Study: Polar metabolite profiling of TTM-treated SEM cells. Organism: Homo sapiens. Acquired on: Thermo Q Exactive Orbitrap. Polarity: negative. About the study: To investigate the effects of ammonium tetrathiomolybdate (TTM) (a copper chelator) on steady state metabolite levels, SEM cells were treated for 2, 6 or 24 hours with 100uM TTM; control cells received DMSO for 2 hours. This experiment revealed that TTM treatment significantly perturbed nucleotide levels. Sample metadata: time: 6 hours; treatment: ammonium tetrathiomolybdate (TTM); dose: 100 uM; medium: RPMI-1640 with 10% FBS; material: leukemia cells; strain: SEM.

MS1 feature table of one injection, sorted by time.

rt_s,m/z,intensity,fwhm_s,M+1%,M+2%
90,337.946,3.5e5,11,-,-
90,804.577,3.3e5,33,-,-
90,340.203,3.3e5,12,-,-
90,214.000,3.0e5,17,-,-
90,279.232,3.0e5,15,-,-
90,288.015,2.6e5,11,-,-
90,834.585,2.3e5,13,-,-
92,276.987,2.2e6,16,-,-
92,308.980,2.1e6,17,14,-
92,420.032,2.0e6,15,20,-
92,180.012,1.9e6,15,11,-
92,742.540,1.5e6,40,48,-
92,447.133,1.1e6,14,25,-
92,123.998,8.8e5,25,-,-
92,388.060,8.5e5,10,-,-
92,241.217,8.4e5,16,-,-
92,151.981,7.3e5,14,-,-
92,105.751,7.3e5,18,-,-
92,94.753,5.7e5,17,-,-
92,790.525,5.1e5,14,-,-
92,506.287,4.7e5,13,-,-
92,282.251,4.6e5,15,-,-
92,205.159,4.5e5,33,-,-
92,94.225,4.3e5,11,-,-
92,275.013,4.3e5,15,-,-
92,316.010,3.9e5,21,-,-
92,373.991,3.6e5,13,-,-
92,218.985,3.5e5,6,-,-
92,94.224,3.4e5,11,-,-
92,832.572,3.3e5,25,-,-
92,341.179,3.2e5,14,-,-
92,225.010,3.2e5,20,-,-
92,366.970,3.2e5,8,-,-
92,735.174,3.1e5,10,-,-
92,423.233,3.0e5,10,-,-
92,278.982,2.7e5,15,-,-
92,108.003,2.3e5,29,-,-
92,277.975,2.2e5,8,-,-
93,152.988,3.5e6,17,10,18
93,391.023,2.2e6,14,20,79
93,260.992,1.5e6,15,-,-
93,168.966,1.1e6,10,-,-
93,350.015,1.1e6,17,-,-
93,212.002,1.0e6,16,-,-
93,185.968,9.5e5,16,-,-
93,223.170,7.7e5,15,-,-
93,341.060,6.4e5,9,-,-
93,426.986,6.1e5,16,-,-
93,257.989,5.6e5,8,-,-
93,422.764,4.0e5,7,-,-
93,416.947,3.9e5,9,-,-
93,134.894,3.6e5,17,-,-
93,486.939,3.4e5,23,-,-
93,313.164,3.4e5,22,-,-
93,289.023,3.3e5,21,-,-
93,230.994,3.2e5,13,-,-
93,164.017,3.2e5,6,-,-
93,327.180,3.1e5,20,-,-
93,791.541,2.9e5,8,-,-
93,96.969,2.3e5,28,-,-
93,91.731,2.2e5,14,-,-
94,763.564,2.8e6,36,45,-
94,378.986,1.9e6,11,-,-
94,227.201,1.5e6,17,-,-
94,239.128,1.1e6,14,-,-
94,94.114,1.1e6,10,-,-
94,224.002,1.1e6,18,-,-
94,422.957,1.0e6,13,-,-
94,378.973,9.2e5,15,-,-
94,528.271,8.8e5,23,-,-
94,815.030,8.7e5,10,55,-
94,101.060,7.9e5,32,-,-
94,878.973,7.7e5,10,-,-
94,331.140,7.5e5,14,-,-
94,195.139,6.9e5,16,-,-
94,506.977,6.8e5,30,-,-
94,290.990,6.4e5,10,-,-
94,382.997,5.6e5,10,-,-
94,305.974,5.1e5,11,-,-
94,423.042,4.9e5,13,-,-
94,221.154,4.9e5,31,-,-
94,318.997,4.8e5,15,-,-
94,806.557,4.7e5,22,-,-
94,298.156,4.2e5,14,-,-
94,106.996,3.7e5,20,-,-
94,141.092,3.6e5,48,-,-
94,150.014,3.5e5,11,-,-
94,740.524,3.3e5,40,-,-
94,327.163,3.0e5,9,-,-
94,107.991,2.9e5,25,-,-
94,233.154,2.8e5,28,-,-
94,777.563,2.7e5,11,-,-
95,408.980,3.4e6,15,22,25
95,307.988,3.2e6,16,13,9
95,422.972,2.3e6,11,-,-
95,265.143,2.1e6,17,20,-
95,309.170,1.8e6,11,-,-
95,522.920,1.6e6,31,36,-
95,259.118,1.2e6,8,-,-
95,259.984,1.1e6,16,-,-
95,336.020,9.3e5,15,-,-
95,486.994,8.1e5,37,-,-
95,337.012,7.5e5,13,-,-
95,305.018,6.7e5,16,-,-
95,287.149,6.3e5,17,-,-
95,225.149,6.0e5,23,-,-
95,179.017,5.5e5,20,-,-
95,285.170,5.0e5,10,-,-
95,716.524,4.9e5,43,-,-
95,351.217,4.1e5,29,-,-
95,311.149,4.0e5,16,-,-
95,237.149,4.0e5,20,-,-
95,321.000,3.6e5,10,-,-
95,249.149,3.6e5,11,-,-
95,552.271,3.5e5,21,-,-
95,769.560,3.1e5,68,-,-
95,873.607,2.8e5,15,-,-
95,277.990,2.5e5,16,-,-
95,154.087,2.1e5,91,-,-
95,170.995,2.0e5,10,-,-
96,821.576,2.7e6,45,-,-
96,267.159,2.5e6,14,-,-
96,366.981,7.1e5,11,-,-
96,122.991,6.8e5,15,-,-
96,832.984,6.5e5,10,37,-
96,223.133,6.2e5,20,-,-
96,301.129,5.1e5,15,-,-
96,199.134,5.1e5,29,-,-
96,143.915,4.2e5,6,-,-
96,503.971,4.2e5,29,-,-
96,325.165,4.1e5,16,-,-
96,135.986,3.8e5,13,-,-
96,795.558,3.0e5,28,-,-
96,766.579,2.7e5,20,-,-
96,243.123,2.6e5,37,-,-
96,349.165,2.1e5,8,-,-
97,283.154,3.0e6,16,25,-
97,269.139,2.1e6,13,13,-
97,299.149,1.8e6,16,-,-
97,274.002,1.1e6,14,-,-
97,317.160,7.6e5,21,-,-
97,185.154,5.3e5,7,-,-
97,584.356,4.7e5,30,-,-
97,500.277,4.6e5,17,-,-
97,874.619,4.4e5,24,-,-
97,285.134,3.6e5,22,-,-
97,529.274,3.5e5,20,-,-
97,220.146,2.3e5,35,-,-
97,120.999,2.2e5,15,-,-
98,171.139,1.5e6,31,15,-
98,255.159,1.0e6,21,-,-
98,849.609,1.0e6,68,-,-
98,315.144,6.2e5,20,-,-
98,137.940,5.3e5,197,-,-
98,87.008,5.3e5,18,-,-
98,251.482,4.1e5,6,-,-
98,349.977,3.9e5,29,-,-
98,154.996,3.2e5,20,-,-
98,310.174,2.9e5,17,-,-
98,273.134,2.9e5,16,-,-
98,832.608,2.4e5,23,-,-
100,253.144,8.4e5,18,-,-
100,281.139,5.5e5,23,-,-
100,207.139,3.0e5,31,-,-
100,271.227,2.7e5,26,-,-
100,333.207,2.1e5,13,-,-
100,834.586,2.0e5,29,-,-
100,823.583,2.0e5,30,-,-
100,307.155,2.0e5,28,-,-
101,258.007,1.3e6,15,-,-
101,301.165,8.4e5,20,-,-
101,211.133,7.4e5,18,-,-
101,209.154,5.3e5,13,-,-
101,241.144,5.3e5,22,-,-
101,183.139,4.2e5,8,-,-
101,349.202,4.0e5,21,-,-
101,239.165,3.4e5,25,-,-
101,255.123,3.4e5,16,-,-
101,223.028,3.2e5,31,-,-
101,235.133,2.7e5,7,-,-
101,313.129,2.5e5,17,-,-
101,323.150,2.4e5,24,-,-
101,351.181,2.3e5,18,-,-
102,871.592,5.1e5,35,-,-
102,556.326,3.9e5,28,-,-
102,700.530,3.8e5,51,-,-
102,551.955,3.5e5,29,-,-
102,271.154,3.2e5,11,-,-
102,682.013,3.0e5,13,-,-
102,376.973,2.8e5,16,-,-
102,269.211,2.6e5,18,-,-
102,363.181,2.5e5,23,-,-
102,332.983,2.4e5,12,-,-
102,253.107,2.4e5,10,-,-
102,828.576,2.1e5,6,-,-
102,74.025,2.0e5,15,-,-
103,185.081,9.1e5,33,-,-
103,153.092,9.0e5,29,-,-
103,297.134,8.2e5,24,-,-
103,752.562,7.1e5,44,-,-
